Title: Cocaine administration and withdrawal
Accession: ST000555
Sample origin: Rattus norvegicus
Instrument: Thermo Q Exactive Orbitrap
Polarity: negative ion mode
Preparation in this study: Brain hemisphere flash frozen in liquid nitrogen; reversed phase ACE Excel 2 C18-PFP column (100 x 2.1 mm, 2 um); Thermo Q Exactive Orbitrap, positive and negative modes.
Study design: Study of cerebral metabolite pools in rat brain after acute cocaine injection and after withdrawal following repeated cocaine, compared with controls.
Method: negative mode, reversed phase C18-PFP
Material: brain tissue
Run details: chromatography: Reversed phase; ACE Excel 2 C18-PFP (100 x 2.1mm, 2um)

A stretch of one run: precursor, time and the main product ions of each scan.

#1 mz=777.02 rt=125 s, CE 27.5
very strong (> 50 %) | 258.08
medium (4–15 %) | 540.21 518.29
weak (≤ 4 %) | 541.27

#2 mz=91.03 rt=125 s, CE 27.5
very strong (> 50 %) | 90.93
medium (4–15 %) | 71.01 58.99 88.96

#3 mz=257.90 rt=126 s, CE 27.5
very strong (> 50 %) | 178.03
medium (4–15 %) | 179.12 80.93 214.24 213.05 145.01

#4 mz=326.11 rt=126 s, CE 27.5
very strong (> 50 %) | 235.97 278.03
strong (15–50 %) | 164.01
medium (4–15 %) | 266.16
weak (≤ 4 %) | 308.25

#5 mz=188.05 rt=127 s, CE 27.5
very strong (> 50 %) | 144.07

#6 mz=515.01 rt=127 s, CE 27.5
very strong (> 50 %) | 188.00 326.00
medium (4–15 %) | 236.06 164.03
weak (≤ 4 %) | 278.16

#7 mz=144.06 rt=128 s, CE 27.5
very strong (> 50 %) | 143.95

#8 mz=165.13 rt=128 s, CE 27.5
very strong (> 50 %) | 146.94
strong (15–50 %) | 164.97
medium (4–15 %) | 147.96

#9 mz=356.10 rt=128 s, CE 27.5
very strong (> 50 %) | 194.02

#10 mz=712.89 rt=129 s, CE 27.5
very strong (> 50 %) | 356.06

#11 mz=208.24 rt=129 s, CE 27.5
very strong (> 50 %) | 164.03
strong (15–50 %) | 120.03
medium (4–15 %) | 121.06 146.07 189.97
weak (≤ 4 %) | 145.11 119.05

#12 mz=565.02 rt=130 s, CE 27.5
very strong (> 50 %) | 356.14
medium (4–15 %) | 194.16

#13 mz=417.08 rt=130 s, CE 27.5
very strong (> 50 %) | 208.08
medium (4–15 %) | 207.24

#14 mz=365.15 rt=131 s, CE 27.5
very strong (> 50 %) | 275.06
strong (15–50 %) | 317.21 203.06
medium (4–15 %) | 305.07 347.02

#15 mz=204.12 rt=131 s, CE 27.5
very strong (> 50 %) | 159.04 185.93
strong (15–50 %) | 158.00 116.02 142.01
medium (4–15 %) | 160.01 187.03 203.98
weak (≤ 4 %) | 117.07

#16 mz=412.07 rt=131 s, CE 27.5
very strong (> 50 %) | 203.08
strong (15–50 %) | 208.11
medium (4–15 %) | 207.20

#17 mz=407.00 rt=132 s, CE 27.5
very strong (> 50 %) | 203.14

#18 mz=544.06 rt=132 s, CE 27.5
very strong (> 50 %) | 203.10

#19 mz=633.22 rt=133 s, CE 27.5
very strong (> 50 %) | 429.22
strong (15–50 %) | 430.24

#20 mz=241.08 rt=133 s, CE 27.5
very strong (> 50 %) | 197.08
medium (4–15 %) | 198.11

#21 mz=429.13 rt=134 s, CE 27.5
very strong (> 50 %) | 224.95
strong (15–50 %) | 298.15 203.00 400.11
medium (4–15 %) | 226.12 299.13 401.19
weak (≤ 4 %) | 166.88 204.11

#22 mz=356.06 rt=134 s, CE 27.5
very strong (> 50 %) | 194.01

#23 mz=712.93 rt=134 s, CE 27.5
very strong (> 50 %) | 356.04
weak (≤ 4 %) | 669.22

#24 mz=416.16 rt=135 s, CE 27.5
very strong (> 50 %) | 399.02
medium (4–15 %) | 373.32
weak (≤ 4 %) | 400.25

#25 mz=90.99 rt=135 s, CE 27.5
very strong (> 50 %) | 91.03
medium (4–15 %) | 70.95 59.03
weak (≤ 4 %) | 88.96

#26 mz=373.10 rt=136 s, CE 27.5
very strong (> 50 %) | 148.92 223.04
strong (15–50 %) | 356.08 355.10
medium (4–15 %) | 206.04

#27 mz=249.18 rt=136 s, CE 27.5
very strong (> 50 %) | 130.98
medium (4–15 %) | 174.08 113.04

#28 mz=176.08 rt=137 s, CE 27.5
very strong (> 50 %) | 175.94
medium (4–15 %) | 147.93
weak (≤ 4 %) | 133.07 157.08 149.15 130.85 132.04

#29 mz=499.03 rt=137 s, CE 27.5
very strong (> 50 %) | 249.01

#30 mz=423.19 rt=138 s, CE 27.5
very strong (> 50 %) | 217.03
strong (15–50 %) | 379.05
medium (4–15 %) | 218.04 261.07 380.19
weak (≤ 4 %) | 249.08

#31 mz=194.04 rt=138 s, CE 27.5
very strong (> 50 %) | 194.04 122.90
strong (15–50 %) | 135.07

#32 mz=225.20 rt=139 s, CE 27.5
very strong (> 50 %) | 82.92 207.13
strong (15–50 %) | 142.91 81.01
medium (4–15 %) | 124.84 181.13 208.11
weak (≤ 4 %) | 195.84 129.96

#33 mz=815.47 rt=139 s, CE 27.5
very strong (> 50 %) | 797.68 785.12 784.49
strong (15–50 %) | 806.59 788.66 775.64 793.47
medium (4–15 %) | 798.53 794.26 446.25 792.58 685.58
weak (≤ 4 %) | 789.44 776.78 791.56 796.25

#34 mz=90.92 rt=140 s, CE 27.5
very strong (> 50 %) | 90.98
medium (4–15 %) | 70.98 59.00 88.85

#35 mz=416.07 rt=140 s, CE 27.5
very strong (> 50 %) | 372.06 373.19
medium (4–15 %) | 399.09 286.19 398.20 397.16
weak (≤ 4 %) | 329.28 355.29 285.49 330.08 328.41

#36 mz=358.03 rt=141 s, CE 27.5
very strong (> 50 %) | 121.96

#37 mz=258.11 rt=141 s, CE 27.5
very strong (> 50 %) | 199.03 240.06
medium (4–15 %) | 73.97 178.03 170.05 212.14 241.16 214.16 125.98 145.07 239.02 120.97 222.16
weak (≤ 4 %) | 178.97 215.04

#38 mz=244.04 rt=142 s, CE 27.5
very strong (> 50 %) | 216.07
medium (4–15 %) | 215.07 201.11 225.16 216.95 244.14 200.09 201.97 242.06
weak (≤ 4 %) | 213.94 222.73 227.12 198.93

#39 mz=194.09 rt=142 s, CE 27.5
very strong (> 50 %) | 123.02 194.01
strong (15–50 %) | 134.95
medium (4–15 %) | 122.33 123.94
weak (≤ 4 %) | 148.88 165.10

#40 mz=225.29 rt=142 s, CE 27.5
very strong (> 50 %) | 82.93 207.03
strong (15–50 %) | 143.09 80.97
medium (4–15 %) | 125.02 208.15 209.13 84.07
weak (≤ 4 %) | 181.10
